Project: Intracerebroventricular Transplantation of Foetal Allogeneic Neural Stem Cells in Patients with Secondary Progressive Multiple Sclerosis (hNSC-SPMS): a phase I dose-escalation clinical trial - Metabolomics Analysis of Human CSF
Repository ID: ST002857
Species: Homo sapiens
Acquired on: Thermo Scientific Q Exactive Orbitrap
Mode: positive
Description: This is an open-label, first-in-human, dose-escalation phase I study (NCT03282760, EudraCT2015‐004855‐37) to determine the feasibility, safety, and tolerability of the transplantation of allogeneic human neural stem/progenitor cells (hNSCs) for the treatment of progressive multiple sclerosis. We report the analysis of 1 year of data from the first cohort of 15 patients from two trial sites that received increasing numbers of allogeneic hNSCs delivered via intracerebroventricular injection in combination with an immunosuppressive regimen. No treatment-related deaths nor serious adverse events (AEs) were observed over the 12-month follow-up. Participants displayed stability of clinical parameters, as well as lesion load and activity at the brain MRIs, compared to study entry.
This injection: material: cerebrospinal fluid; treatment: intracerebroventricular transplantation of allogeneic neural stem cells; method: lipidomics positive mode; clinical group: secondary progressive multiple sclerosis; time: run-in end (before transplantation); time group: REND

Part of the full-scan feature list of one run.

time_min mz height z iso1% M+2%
0.20 241.155 3.3e5 - - -
0.20 195.123 2.2e5 - - -
0.22 411.093 3.2e5 - - -
0.22 804.800 2.9e5 - - -
0.22 444.788 2.8e5 - - -
0.22 584.750 2.4e5 - - -
0.22 458.822 1.8e5 - - -
0.22 500.750 1.7e5 - - -
0.22 586.747 1.7e5 - - -
0.22 478.703 1.7e5 - - -
0.22 642.708 1.6e5 - - -
0.24 502.747 2.5e5 - - -
0.24 442.791 2.2e5 - - -
0.24 542.848 2.1e5 - - -
0.24 528.788 1.6e5 - - -
0.24 560.705 1.6e5 - - -
0.26 274.792 2.8e5 - - -
0.26 316.939 2.6e5 - - -
0.26 258.980 2.5e5 - - -
0.26 164.920 2.5e5 - - -
0.26 414.926 1.8e5 - - -
0.28 698.753 3.3e5 - - -
0.28 818.665 3.2e5 - - -
0.28 656.655 3.2e5 - - -
0.28 632.611 3.2e5 - - -
0.28 276.962 3.2e5 - - -
0.28 794.620 3.0e5 - - -
0.28 250.920 2.9e5 - - -
0.28 680.700 2.8e5 - - -
0.28 622.741 2.8e5 - - -
0.28 424.821 2.7e5 - - -
0.28 472.885 2.6e5 - - -
0.28 496.929 2.6e5 - - -
0.28 263.074 2.6e5 - - -
0.28 436.800 2.6e5 - - -
0.28 332.923 2.5e5 - - -
0.28 674.708 2.5e5 - - -
0.28 646.786 2.4e5 - - -
0.28 756.710 2.3e5 - - -
0.28 450.837 2.3e5 - - -
0.28 792.622 2.2e5 - - -
0.28 474.882 2.2e5 - - -
0.28 151.048 2.0e5 - - -
0.28 214.836 1.7e5 - - -
0.28 164.029 1.7e5 - - -
0.28 252.917 1.7e5 - - -
0.28 532.841 1.4e5 - - -
0.30 184.095 3.3e5 - - -
0.30 888.800 3.2e5 - - -
0.30 808.794 3.2e5 - - -
0.30 275.146 3.1e5 - - -
0.30 388.909 2.9e5 - - -
0.30 864.755 2.9e5 - - -
0.30 458.848 2.9e5 - - -
0.30 866.753 2.9e5 - - -
0.30 438.971 2.8e5 - - -
0.30 154.059 2.7e5 - - -
0.30 832.839 2.4e5 - - -
0.30 946.760 2.3e5 - - -
0.30 402.887 2.1e5 - - -
0.30 890.798 1.9e5 - - -
0.30 518.804 1.8e5 - - -
0.30 506.825 1.8e5 - - -
0.30 165.014 1.7e5 - - -
0.30 388.961 1.7e5 - - -
0.30 578.932 1.5e5 - - -
0.30 600.807 1.4e5 - - -
0.32 692.877 3.2e5 - - -
0.32 400.890 3.2e5 - - -
0.32 588.961 3.1e5 - - -
0.32 552.916 3.0e5 - - -
0.32 484.890 3.0e5 - - -
0.32 176.066 3.0e5 - - -
0.32 520.974 3.0e5 - - -
0.32 207.014 3.0e5 - - -
0.32 910.847 2.9e5 - - -
0.32 564.895 2.9e5 - - -
0.32 774.880 2.8e5 - - -
0.32 606.797 2.8e5 - - -
0.32 389.041 2.6e5 - - -
0.32 273.131 2.5e5 - - -
0.32 312.988 2.5e5 - - -
0.32 210.050 2.4e5 - - -
0.32 934.892 2.4e5 - - -
0.32 666.753 2.3e5 - - -
0.32 482.867 2.1e5 - - -
0.32 886.803 2.1e5 - - -
0.32 484.864 1.9e5 - - -
0.32 634.919 1.9e5 - - -
0.32 277.105 1.9e5 - - -
0.32 748.756 1.6e5 - - -
0.32 270.981 1.6e5 - - -
0.32 404.858 1.6e5 - - -
0.32 149.018 1.5e5 - - -
0.32 306.824 1.4e5 - - -
0.34 508.935 3.2e5 - - -
0.34 690.797 3.1e5 - - -
0.34 924.940 3.0e5 - - -
0.34 554.999 2.8e5 - - -
0.34 772.801 2.8e5 - - -
0.34 627.021 2.8e5 - - -
0.34 670.940 2.8e5 - - -
0.34 936.889 2.7e5 - - -
0.34 426.930 2.6e5 - - -
0.34 688.800 2.3e5 - - -
0.34 770.804 2.2e5 - - -
0.34 506.912 2.0e5 - - -
0.34 566.893 2.0e5 - - -
0.34 413.005 1.9e5 - - -
0.36 273.167 3.2e5 - - -
0.36 702.891 3.2e5 - - -
0.36 450.949 3.2e5 - - -
0.36 534.989 3.2e5 - - -
0.36 368.946 3.2e5 - - -
0.36 694.983 3.1e5 - - -
0.36 554.942 3.1e5 - - -
0.36 578.961 3.0e5 - - -
0.36 231.664 3.0e5 - - -
0.36 386.829 2.7e5 - - -
0.36 582.995 2.7e5 - - -
0.36 500.992 2.6e5 - - -
0.36 554.917 2.6e5 - - -
0.36 530.898 2.4e5 - - -
0.36 418.988 2.3e5 - - -
0.36 184.977 2.2e5 - - -
0.36 228.022 2.2e5 - - -
0.36 612.901 2.2e5 - - -
0.36 698.994 2.2e5 - - -
0.36 784.894 2.2e5 - - -
0.36 452.986 2.0e5 - - -
0.36 322.970 1.9e5 - - -
0.36 395.027 1.8e5 - - -
0.36 887.045 1.7e5 - - -
0.38 472.940 3.2e5 - - -
0.38 191.077 3.0e5 - - -
0.38 726.935 2.9e5 - - -
0.38 286.860 2.5e5 - - -
0.38 390.936 2.3e5 - - -
0.38 331.209 2.0e5 - - -
0.38 399.177 1.8e5 - - -
0.38 413.266 1.3e5 - - -
0.40 341.033 2.1e5 - - -
0.40 287.017 1.9e5 - - -
0.40 286.996 1.4e5 - - -
0.40 236.998 1.2e5 - - -
0.40 381.167 1.1e5 - - -
0.40 304.962 9.4e4 - - -
0.42 441.224 1.8e5 - - -
0.42 236.162 1.6e5 - - -
0.42 334.235 1.6e5 - - -
0.42 423.213 1.5e5 - - -
0.42 264.193 1.0e5 - - -
0.42 397.141 1.0e5 - - -
0.42 489.224 8.2e4 - - -
0.42 483.271 6.6e4 - - -
0.45 575.105 2.9e5 - - -
0.45 501.086 2.4e5 - - -
0.45 298.178 2.2e5 - - -
0.45 649.123 1.3e5 - - -
0.45 350.230 7.9e4 - - -
0.45 251.181 6.6e4 - - -
0.45 332.219 5.7e4 - - -
0.45 651.122 5.7e4 - - -
0.45 427.068 4.7e4 - - -
0.45 321.085 4.6e4 - - -
0.47 228.196 2.7e5 - - -
0.47 577.103 1.3e5 1 31 -
0.47 516.973 9.3e4 - - -
0.47 503.084 8.3e4 - - -
0.47 680.979 6.9e4 - - -
0.47 598.977 6.9e4 - - -
0.47 821.023 6.8e4 - - -
0.47 271.226 5.0e4 - - -
0.47 330.957 4.6e4 - - -
0.47 301.140 4.4e4 - - -
0.47 451.002 4.2e4 - - -
0.49 397.201 2.3e5 - - -
0.49 295.117 2.0e5 - - -
0.49 657.018 1.8e5 1 34 -
0.49 590.993 1.6e5 - - -
0.49 446.253 1.4e5 - - -
0.49 418.220 1.4e5 - - -
0.49 440.202 1.3e5 - - -
0.49 739.021 1.1e5 1 40 -
0.49 163.075 1.1e5 - - -
0.49 222.005 1.0e5 - - -
0.49 516.332 8.7e4 - - -
0.49 529.291 8.5e4 - - -
0.49 490.280 7.3e4 - - -
0.49 288.030 7.0e4 - - -
0.49 412.094 6.0e4 - - -
0.49 762.982 5.8e4 - - -
0.49 754.997 4.9e4 - - -
0.49 304.008 4.7e4 - - -
0.49 413.090 3.7e4 - - -
0.49 279.051 3.5e4 - - -
0.51 575.015 2.7e5 1 33 16
0.51 508.990 2.6e5 - - -
0.51 672.995 8.7e4 - - -
0.51 360.958 6.9e4 - - -
